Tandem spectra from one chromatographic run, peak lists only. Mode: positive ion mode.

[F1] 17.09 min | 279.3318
strong (>30%): 219.1039 149.1212
medium (5-30%): 201.1330 205.0976 260.2106
weak (<5%): 171.1170 237.2108 189.1796 204.7920 251.2415 169.1166 269.9286 261.2103 211.0542

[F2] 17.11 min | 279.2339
strong (>30%): 219.1333 149.1388
medium (5-30%): 201.0975 205.0773 223.1797 261.2099
weak (<5%): 169.1482 191.2105 238.0222

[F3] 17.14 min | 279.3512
strong (>30%): 219.0893
medium (5-30%): 149.1043 205.0877 261.2084 201.0784
weak (<5%): 262.2106 193.1792 167.1478 201.2537

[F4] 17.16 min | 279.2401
strong (>30%): 219.1355 149.1022 205.1165
medium (5-30%): 201.1313
weak (<5%): 243.1482 190.1171 217.1482 187.2106 260.1797

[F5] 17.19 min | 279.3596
strong (>30%): 219.1244 149.0533
medium (5-30%): 205.1074 201.1722 261.2064
weak (<5%): 179.1796 238.9297 215.0540 237.2107 223.0536

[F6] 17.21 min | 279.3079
strong (>30%): 219.1339 149.1295
medium (5-30%): 201.1172 205.1513 93.1170
weak (<5%): 171.0858 223.0860 237.2426 242.9609 197.2426 233.2419 221.0228 173.1476 169.2094 255.2409

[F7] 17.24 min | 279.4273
strong (>30%): 219.1094 149.0929
medium (5-30%): 201.0890 205.1378
weak (<5%): 215.1486 193.1481 247.2420 220.1519 146.1795 217.0848

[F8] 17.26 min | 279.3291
strong (>30%): 219.1304 149.1337
medium (5-30%): 201.1470 205.1480 233.1897 220.1481
weak (<5%): 261.2106 243.0857

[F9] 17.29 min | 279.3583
strong (>30%): 219.1097 201.1039 149.1044
medium (5-30%): 205.1172
weak (<5%): 261.1848 159.1481 243.0854

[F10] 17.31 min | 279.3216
strong (>30%): 219.1238 149.1462
medium (5-30%): 205.0930 201.1424 223.1457
weak (<5%): 261.1949 260.1483 237.8977 255.9617 243.1651

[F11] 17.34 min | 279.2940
strong (>30%): 219.1136 205.1430
medium (5-30%): 149.1385 201.1329 223.1755
weak (<5%): 261.3275 161.0855 238.0546 261.0860

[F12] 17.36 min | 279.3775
strong (>30%): 219.1429
medium (5-30%): 201.1547 149.0959 205.0961 199.0544
weak (<5%): 223.2664 187.1792 191.1175 243.2644 167.0856

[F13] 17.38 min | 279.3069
strong (>30%): 219.1545 149.1306
medium (5-30%): 201.1191 205.0341
weak (<5%): 220.2107 238.1168 223.0547 197.1478 260.2737 242.2423 173.1169

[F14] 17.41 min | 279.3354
strong (>30%): 219.1091 149.1635 205.1158
medium (5-30%): 201.1196
weak (<5%): 215.1171 223.1306 243.1793 237.1166 255.8976 261.2100

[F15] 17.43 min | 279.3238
strong (>30%): 219.1089
medium (5-30%): 149.1118 201.1414 205.1209
weak (<5%): 261.1458 215.1234 243.3042 223.0518 260.2418 233.2712

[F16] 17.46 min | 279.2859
strong (>30%): 219.1439 201.1110
medium (5-30%): 205.1290 149.1472 276.9963 243.1170 223.1794
weak (<5%): 255.9608 260.2109 173.0819 220.1171 159.0857 191.1791 261.2732 206.1792 230.0613

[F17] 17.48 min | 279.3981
strong (>30%): 219.1281 149.0945 201.1180
medium (5-30%): 205.0868 261.1795 217.2733
weak (<5%): 189.1484 233.1170 135.0858 119.1484 199.1168

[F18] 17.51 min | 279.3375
strong (>30%): 219.1063
medium (5-30%): 149.1702 205.0860 201.1194
weak (<5%): 205.2332 223.1459 177.0548 202.0861 173.1683 220.2104 125.1165

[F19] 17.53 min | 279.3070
strong (>30%): 219.1311 149.1104
medium (5-30%): 205.0085 201.1396 261.1908 251.1523
weak (<5%): 247.3046 225.0852 215.1796 243.1795 179.0228

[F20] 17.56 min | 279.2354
strong (>30%): 219.1255 149.1450
medium (5-30%): 201.1060 205.1290
weak (<5%): 215.0233 137.0859 255.9953

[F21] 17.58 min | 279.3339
strong (>30%): 219.1168 149.1053
medium (5-30%): 261.2391 205.0620 201.1481 223.1384 191.1672
weak (<5%): 237.1492 179.1167 189.0542 174.2109

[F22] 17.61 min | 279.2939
strong (>30%): 219.1075 149.1591
medium (5-30%): 201.1425 205.1007
weak (<5%): 173.1793 167.0544 194.0236 236.8982 243.2420

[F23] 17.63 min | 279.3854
strong (>30%): 219.1371 149.1422
medium (5-30%): 201.1442 205.1052
weak (<5%): 251.3046 236.1771 185.1171 261.1172

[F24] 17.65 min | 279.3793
strong (>30%): 219.1511 149.1081
medium (5-30%): 201.1376 223.1465 205.2230
weak (<5%): 261.0914 164.9922 191.1499 159.1479 237.9612 192.1157

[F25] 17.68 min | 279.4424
strong (>30%): 219.1092 149.1229
medium (5-30%): 205.1035 201.1423
weak (<5%): 207.1481 202.1481 205.2139 215.2104 173.0731 261.2109 233.1167

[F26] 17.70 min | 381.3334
strong (>30%): 243.1623 225.1919 215.1915 261.1979
medium (5-30%): 275.1638 197.1825 201.1596 173.1904 293.2134 199.2094 181.2191 279.1760 169.1690 179.1713 217.1331 187.2344 221.1577 163.1282 257.1329 145.1891 161.1377 167.1811 157.2013 205.2013 207.1150 151.1855 363.0380
weak (<5%): 233.1789

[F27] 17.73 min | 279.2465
strong (>30%): 219.1106 149.1378
medium (5-30%): 205.1592
weak (<5%): 201.1405 261.1862 215.2078 243.3045 145.1795 255.8984 232.9609 201.2501 223.2418

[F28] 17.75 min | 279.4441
strong (>30%): 219.1452 149.1374
medium (5-30%): 201.1131 205.1052 261.2581
weak (<5%): 215.2419 242.9606 263.2418 210.8983 187.1481 163.1483 233.1170

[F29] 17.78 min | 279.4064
strong (>30%): 219.1358 149.1145
medium (5-30%): 205.0916 201.1191
weak (<5%): 261.1827 223.1336 215.2417 205.2485 191.0858 197.1172

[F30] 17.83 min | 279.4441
strong (>30%): 219.1167 201.1564
medium (5-30%): 149.1444 205.0887
weak (<5%): 191.2420 261.1240 167.0858 223.0854 261.3177 206.1199 173.1789 197.0541 141.1477 192.8045

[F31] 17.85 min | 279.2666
strong (>30%): 219.0845 149.1329
medium (5-30%): 201.1445 205.0793
weak (<5%): 260.3043 261.1908 255.9607 167.0855 166.0547 189.0546 221.0542 233.2735 243.2421 223.1479

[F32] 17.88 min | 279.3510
strong (>30%): 219.1183 149.1191
medium (5-30%): 201.1053 205.1549
weak (<5%): 173.1598 208.2106 261.0891 167.0861 222.2734 233.2730 256.8062 223.2020

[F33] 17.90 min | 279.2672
strong (>30%): 219.1273 149.1140 205.1148
medium (5-30%): 201.0881
weak (<5%): 269.0858 243.2107 139.0844

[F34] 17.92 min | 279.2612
strong (>30%): 219.1296
medium (5-30%): 149.1116 205.1423 201.0818
weak (<5%): 243.0233 232.2420 256.0231 261.2433 233.1486

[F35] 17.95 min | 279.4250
strong (>30%): 219.1296 149.1047
medium (5-30%): 201.1550 205.1084 204.7849
weak (<5%): 107.0230 221.0587 220.1793 243.1484 225.1480 205.2206 240.8678

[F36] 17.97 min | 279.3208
strong (>30%): 219.1052
medium (5-30%): 149.1229 205.1169 201.0971
weak (<5%): 135.1481 233.2481 173.2110 191.2417 237.0542 181.1167

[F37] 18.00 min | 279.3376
strong (>30%): 219.1280 149.0856
medium (5-30%): 201.1155 205.0671 261.1678 237.0545 236.2109
weak (<5%): 259.2729 243.0987 145.0858 131.1484 195.1471

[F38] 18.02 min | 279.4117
strong (>30%): 219.1418
medium (5-30%): 149.1126 201.1007 205.0628
weak (<5%): 261.2048 173.0234 190.9299

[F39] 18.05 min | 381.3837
strong (>30%): 243.1654 261.2042 215.1761 197.1976 275.1915 201.2068
medium (5-30%): 199.1940 181.1781 233.1895 247.2128 169.1468 257.1521 225.1281 229.2085 179.1426 293.2292 205.1523 187.2280 163.1693 157.2024 221.2139 189.1796 183.1168 362.8371 271.2421 279.1854 147.1216
weak (<5%): 363.1672

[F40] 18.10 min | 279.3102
strong (>30%): 219.1405 149.1320
medium (5-30%): 205.1599 201.0876 261.2844
weak (<5%): 243.2421 112.1413 258.8359 173.2033 215.2408

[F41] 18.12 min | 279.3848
strong (>30%): 219.1058
medium (5-30%): 149.1124 201.1482 205.1751 261.2068
weak (<5%): 242.0858 161.1482 203.2102 251.1794

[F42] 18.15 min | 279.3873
strong (>30%): 219.1330 149.1428
medium (5-30%): 201.1372 205.1644
weak (<5%): 261.3045 243.1795 167.0845 214.9919 237.2108 159.1560 173.1483 191.1169 133.1165 154.1485 165.1484

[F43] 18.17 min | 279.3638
strong (>30%): 219.1452 149.1237
medium (5-30%): 201.1224 205.1250 261.3207
weak (<5%): 191.1807 223.0543 119.1480 217.2417 147.1482 255.8983 164.8659 165.1541

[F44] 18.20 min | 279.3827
strong (>30%): 219.1124 149.0667 201.1437
medium (5-30%): 205.1816 195.1794 167.1077 204.8279
weak (<5%): 223.1241 260.2416 233.2147 261.1570 191.2420 209.1798 150.0236 187.1478 193.1479

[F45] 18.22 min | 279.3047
strong (>30%): 219.1039 149.1075 205.0890
medium (5-30%): 201.0995 219.2787 223.2295 113.1168 237.2240
weak (<5%): 261.2344 147.0230 205.2235 163.0854 167.1793 244.2737 215.2411 238.9281 204.7750 221.2103 243.1168

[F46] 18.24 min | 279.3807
strong (>30%): 219.1184 149.1162
medium (5-30%): 201.0704 205.1447 223.1723 243.2701
weak (<5%): 161.1168 191.1657 201.2572 187.2103 173.0854 261.0235

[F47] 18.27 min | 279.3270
strong (>30%): 219.1087 149.1030
medium (5-30%): 201.0738 205.0553 187.0545 261.3291
weak (<5%): 173.2108 158.9604 223.0856 191.2420 167.0846

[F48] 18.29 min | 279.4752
strong (>30%): 219.1220 201.0721 149.0979
medium (5-30%): 205.1028 177.1169
weak (<5%): 207.1796 204.1793 164.9920 261.1171 164.1484

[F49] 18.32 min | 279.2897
strong (>30%): 219.1372
medium (5-30%): 149.1048 205.0671 201.1323 243.2462
weak (<5%): 237.9607 167.1170 259.2732

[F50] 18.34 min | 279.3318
strong (>30%): 219.1337 149.1483
medium (5-30%): 205.0921 201.0865 261.2350
weak (<5%): 243.2165 221.0234 173.1044 217.0939 215.2736 214.8674

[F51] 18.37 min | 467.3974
strong (>30%): 350.1724 336.1744 421.2443
medium (5-30%): 351.1552 322.1973 337.1901
weak (<5%): 308.1704 449.2493 351.2934 309.2106 422.2127 354.1482 368.2014

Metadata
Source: Chlosyne lacinia
Run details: extract: methanol:water 7:3; method: positive mode, ion trap; material: larvae
Study: C.lacinia e T. diversifolia
